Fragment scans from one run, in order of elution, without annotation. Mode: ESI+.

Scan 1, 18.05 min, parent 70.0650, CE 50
│ n │ M/Z │ Intensity │
│ 1 │ 70.0650 │ 999 │
│ 2 │ 56.1359 │ 213 │

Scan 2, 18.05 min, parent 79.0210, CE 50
│ n │ M/Z │ Intensity │
│ 1 │ 79.0212 │ 999 │
│ 2 │ 50.4358 │ 285 │

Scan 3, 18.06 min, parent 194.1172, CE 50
│ n │ M/Z │ Intensity │
│ 1 │ 194.1178 │ 764 │
│ 2 │ 135.0439 │ 999 │
│ 3 │ 94.5337 │ 115 │
│ 4 │ 58.0651 │ 314 │
│ 5 │ 54.3818 │ 119 │

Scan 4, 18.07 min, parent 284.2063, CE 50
│ n │ M/Z │ Intensity │
│ 1 │ 258.2325 │ 695 │
│ 2 │ 199.1245 │ 719 │
│ 3 │ 67.0343 │ 679 │
│ 4 │ 66.6716 │ 999 │
│ 5 │ 62.7098 │ 607 │
│ 6 │ 62.5377 │ 765 │

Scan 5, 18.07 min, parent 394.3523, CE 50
│ n │ M/Z │ Intensity │
│ 1 │ 378.1172 │ 927 │
│ 2 │ 206.1926 │ 999 │
│ 3 │ 184.5887 │ 970 │
│ 4 │ 54.2643 │ 933 │

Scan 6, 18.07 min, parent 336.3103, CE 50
│ n │ M/Z │ Intensity │
│ 1 │ 298.9143 │ 849 │
│ 2 │ 279.5327 │ 878 │
│ 3 │ 178.4210 │ 901 │
│ 4 │ 129.9872 │ 999 │
│ 5 │ 122.3190 │ 957 │
│ 6 │ 82.8076 │ 836 │
│ 7 │ 66.2669 │ 817 │
│ 8 │ 57.6949 │ 835 │

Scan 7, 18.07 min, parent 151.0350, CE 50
│ n │ M/Z │ Intensity │
│ 1 │ 143.1689 │ 384 │
│ 2 │ 128.0194 │ 585 │
│ 3 │ 69.1019 │ 355 │
│ 4 │ 45.0334 │ 999 │

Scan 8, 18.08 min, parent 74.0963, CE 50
│ n │ M/Z │ Intensity │
│ 1 │ 74.0964 │ 999 │
│ 2 │ 46.0650 │ 109 │

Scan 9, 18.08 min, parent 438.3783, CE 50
│ n │ M/Z │ Intensity │
│ 1 │ 230.9000 │ 969 │
│ 2 │ 144.0199 │ 990 │
│ 3 │ 89.0595 │ 999 │
│ 4 │ 75.0086 │ 889 │

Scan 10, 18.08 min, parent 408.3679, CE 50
│ n │ M/Z │ Intensity │
│ 1 │ 381.4385 │ 784 │
│ 2 │ 231.8850 │ 791 │
│ 3 │ 151.6675 │ 778 │
│ 4 │ 100.7139 │ 933 │
│ 5 │ 99.1035 │ 999 │
│ 6 │ 94.2410 │ 782 │
│ 7 │ 69.2948 │ 787 │
│ 8 │ 68.2899 │ 908 │
│ 9 │ 51.1736 │ 886 │

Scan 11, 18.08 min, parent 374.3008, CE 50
│ n │ M/Z │ Intensity │
│ 1 │ 371.9680 │ 897 │
│ 2 │ 347.6063 │ 974 │
│ 3 │ 129.7861 │ 999 │
│ 4 │ 87.1267 │ 762 │
│ 5 │ 79.1740 │ 912 │
│ 6 │ 75.3937 │ 806 │
│ 7 │ 71.2755 │ 860 │

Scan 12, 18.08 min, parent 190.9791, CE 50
│ n │ M/Z │ Intensity │
│ 1 │ 92.8326 │ 926 │
│ 2 │ 84.5355 │ 999 │

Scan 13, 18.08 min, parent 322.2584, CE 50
│ n │ M/Z │ Intensity │
│ 1 │ 295.4405 │ 943 │
│ 2 │ 259.8574 │ 919 │
│ 3 │ 229.2592 │ 945 │
│ 4 │ 127.6057 │ 929 │
│ 5 │ 61.3576 │ 819 │
│ 6 │ 56.0568 │ 999 │

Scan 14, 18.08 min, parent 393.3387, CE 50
│ n │ M/Z │ Intensity │
│ 1 │ 322.2543 │ 999 │
│ 2 │ 251.1666 │ 437 │
│ 3 │ 195.0722 │ 331 │
│ 4 │ 63.0168 │ 333 │

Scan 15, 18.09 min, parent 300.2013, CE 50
│ n │ M/Z │ Intensity │
│ 1 │ 282.7459 │ 905 │
│ 2 │ 117.0949 │ 980 │
│ 3 │ 106.2296 │ 845 │
│ 4 │ 90.6539 │ 999 │
│ 5 │ 61.2205 │ 943 │
│ 6 │ 60.4770 │ 720 │
│ 7 │ 52.3318 │ 730 │

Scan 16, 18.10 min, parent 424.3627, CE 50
│ n │ M/Z │ Intensity │
│ 1 │ 363.6565 │ 890 │
│ 2 │ 133.3444 │ 901 │
│ 3 │ 89.0596 │ 999 │
│ 4 │ 70.5550 │ 877 │
│ 5 │ 51.7585 │ 987 │
│ 6 │ 50.1455 │ 948 │

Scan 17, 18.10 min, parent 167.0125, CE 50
│ n │ M/Z │ Intensity │
│ 1 │ 152.1300 │ 885 │
│ 2 │ 84.9601 │ 965 │
│ 3 │ 75.3757 │ 907 │
│ 4 │ 73.5689 │ 915 │
│ 5 │ 49.4661 │ 999 │

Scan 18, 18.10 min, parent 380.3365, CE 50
│ n │ M/Z │ Intensity │
│ 1 │ 293.3182 │ 934 │
│ 2 │ 281.3304 │ 954 │
│ 3 │ 214.7535 │ 999 │
│ 4 │ 54.6498 │ 954 │

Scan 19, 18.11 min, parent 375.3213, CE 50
│ n │ M/Z │ Intensity │
│ 1 │ 354.1881 │ 999 │
│ 2 │ 210.3850 │ 934 │
│ 3 │ 88.1674 │ 895 │

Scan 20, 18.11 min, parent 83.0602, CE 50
│ n │ M/Z │ Intensity │
│ 1 │ 83.0601 │ 144 │
│ 2 │ 42.0338 │ 999 │

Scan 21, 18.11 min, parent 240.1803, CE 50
│ n │ M/Z │ Intensity │
│ 1 │ 122.3996 │ 669 │
│ 2 │ 90.1923 │ 702 │
│ 3 │ 89.4548 │ 999 │
│ 4 │ 64.8158 │ 752 │

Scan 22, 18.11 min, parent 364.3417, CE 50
│ n │ M/Z │ Intensity │
│ 1 │ 361.6768 │ 873 │
│ 2 │ 245.6266 │ 779 │
│ 3 │ 121.2600 │ 751 │
│ 4 │ 92.5667 │ 815 │
│ 5 │ 91.6084 │ 837 │
│ 6 │ 90.2914 │ 779 │
│ 7 │ 87.2979 │ 873 │
│ 8 │ 76.3696 │ 785 │
│ 9 │ 69.4923 │ 754 │
│ 10 │ 51.3449 │ 999 │

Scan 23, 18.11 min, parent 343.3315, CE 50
│ n │ M/Z │ Intensity │
│ 1 │ 161.5310 │ 999 │
│ 2 │ 95.4374 │ 927 │

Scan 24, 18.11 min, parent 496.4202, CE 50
│ n │ M/Z │ Intensity │
│ 1 │ 479.4197 │ 889 │
│ 2 │ 213.7428 │ 938 │
│ 3 │ 211.3597 │ 792 │
│ 4 │ 94.5241 │ 919 │
│ 5 │ 89.0594 │ 944 │
│ 6 │ 75.3491 │ 999 │
│ 7 │ 64.7666 │ 821 │

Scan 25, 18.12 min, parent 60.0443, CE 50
│ n │ M/Z │ Intensity │
│ 1 │ 60.0443 │ 999 │
│ 2 │ 43.0178 │ 394 │
│ 3 │ 42.0337 │ 16 │

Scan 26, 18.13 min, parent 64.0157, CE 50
│ n │ M/Z │ Intensity │
│ 1 │ 59.4598 │ 890 │
│ 2 │ 53.3313 │ 912 │
│ 3 │ 45.8399 │ 999 │

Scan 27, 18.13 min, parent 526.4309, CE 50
│ n │ M/Z │ Intensity │
│ 1 │ 518.7269 │ 874 │
│ 2 │ 239.8761 │ 801 │
│ 3 │ 141.9029 │ 836 │
│ 4 │ 133.0868 │ 999 │

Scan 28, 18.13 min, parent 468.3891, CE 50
│ n │ M/Z │ Intensity │
│ 1 │ 359.0364 │ 823 │
│ 2 │ 337.6674 │ 998 │
│ 3 │ 235.3116 │ 909 │
│ 4 │ 110.8103 │ 721 │
│ 5 │ 104.2366 │ 664 │
│ 6 │ 94.3463 │ 763 │
│ 7 │ 89.0598 │ 999 │
│ 8 │ 71.3897 │ 960 │

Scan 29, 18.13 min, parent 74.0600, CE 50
│ n │ M/Z │ Intensity │
│ 1 │ 74.0599 │ 45 │
│ 2 │ 46.0651 │ 999 │

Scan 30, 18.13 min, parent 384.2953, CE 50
│ n │ M/Z │ Intensity │
│ 1 │ 331.7619 │ 759 │
│ 2 │ 146.9747 │ 680 │
│ 3 │ 80.9304 │ 705 │
│ 4 │ 62.0550 │ 999 │
│ 5 │ 59.0578 │ 705 │

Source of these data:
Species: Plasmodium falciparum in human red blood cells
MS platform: Thermo Orbitrap Exploris 240
Run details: material: red blood cells; time: 8 h; treatment: vehicle (DMSO); health: infected; strain: PfD7-GFP; chromatography: HILIC; Atlantis Premier BEH Z-HILIC (100 x 2.1mm, 1.7um)
Dataset: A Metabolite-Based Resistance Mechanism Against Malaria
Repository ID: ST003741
